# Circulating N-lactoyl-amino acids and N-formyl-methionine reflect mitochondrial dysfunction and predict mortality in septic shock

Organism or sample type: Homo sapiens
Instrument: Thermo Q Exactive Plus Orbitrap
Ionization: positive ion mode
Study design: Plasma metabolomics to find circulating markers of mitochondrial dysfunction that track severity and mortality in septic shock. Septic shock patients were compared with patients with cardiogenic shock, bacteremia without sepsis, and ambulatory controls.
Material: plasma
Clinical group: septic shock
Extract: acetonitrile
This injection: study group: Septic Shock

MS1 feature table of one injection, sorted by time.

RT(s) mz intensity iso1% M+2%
228 243.069 1.3e5 - -
228 616.406 1.1e5 - -
228 175.108 1.0e5 - -
228 262.960 8.5e4 - -
228 153.030 6.9e4 - -
228 140.082 6.5e4 - -
228 174.113 5.7e4 - -
228 125.035 5.5e4 - -
228 239.106 5.1e4 - -
228 227.039 4.6e4 - -
229 180.102 3.5e5 - -
229 128.071 2.2e5 - -
229 562.249 1.5e5 49 -
229 221.092 1.3e5 - -
229 251.075 1.2e5 - -
229 270.135 1.1e5 - -
229 253.109 9.8e4 - -
229 475.171 7.1e4 - -
229 198.051 5.1e4 - -
229 317.150 4.7e4 - -
231 266.139 8.0e5 14 -
231 274.119 5.2e5 - -
231 100.022 4.0e5 - -
231 484.244 3.7e5 26 -
231 100.112 3.6e5 - -
231 337.142 2.8e5 - -
231 118.065 2.7e5 - -
231 229.118 2.3e5 - -
231 299.139 1.9e5 15 -
231 231.134 1.8e5 - -
231 528.317 1.8e5 - -
231 387.326 1.3e5 - -
231 408.180 1.1e5 - -
231 599.379 1.1e5 - -
231 655.297 1.1e5 35 -
231 335.124 1.1e5 - -
231 256.821 8.9e4 - -
231 251.128 8.8e4 - -
231 264.054 8.7e4 - -
231 156.077 7.2e4 - -
231 180.087 6.9e4 - -
231 279.159 5.9e4 - -
231 201.051 5.6e4 - -
231 419.163 5.6e4 - -
231 112.896 5.1e4 - -
231 277.209 4.9e4 - -
231 241.056 4.9e4 - -
231 139.025 4.6e4 - -
232 137.046 1.0e6 - -
232 80.948 7.4e5 - -
232 300.057 6.1e5 9 -
232 298.115 4.3e5 - -
232 269.138 4.1e5 - -
232 189.027 3.1e5 - -
232 179.037 2.9e5 - -
232 456.202 2.8e5 23 -
232 82.945 2.8e5 - -
232 302.196 2.6e5 - -
232 134.060 2.6e5 - -
232 166.072 2.5e5 - -
232 535.288 2.3e5 - -
232 360.069 2.2e5 - -
232 206.118 2.1e5 - -
232 162.022 2.0e5 - -
232 269.088 2.0e5 - -
232 96.922 1.8e5 - -
232 530.333 1.3e5 - -
232 89.035 1.3e5 - -
232 249.021 1.3e5 - -
232 450.176 9.1e4 - -
232 198.862 8.7e4 - -
232 196.865 8.2e4 - -
232 138.907 7.9e4 - -
232 343.006 7.8e4 - -
232 188.092 6.5e4 - -
232 345.003 6.2e4 - -
232 203.081 6.1e4 - -
232 222.076 6.1e4 - -
232 98.919 6.0e4 - -
232 369.165 5.8e4 - -
232 140.904 5.8e4 - -
232 254.824 5.1e4 - -
232 498.270 4.7e4 - -
232 312.155 4.6e4 - -
232 201.123 4.5e4 - -
233 287.100 5.5e5 14 -
233 173.129 3.5e5 - -
233 345.115 1.6e5 - -
233 270.170 1.2e5 - -
233 152.043 1.1e5 - -
233 314.143 1.1e5 - -
233 235.133 7.8e4 - -
233 549.267 6.1e4 - -
233 291.120 6.0e4 - -
233 172.072 5.0e4 - -
234 162.058 2.1e5 - -
234 145.032 1.9e5 - -
234 482.229 1.9e5 26 -
234 162.076 1.9e5 - -
234 430.316 1.8e5 25 -
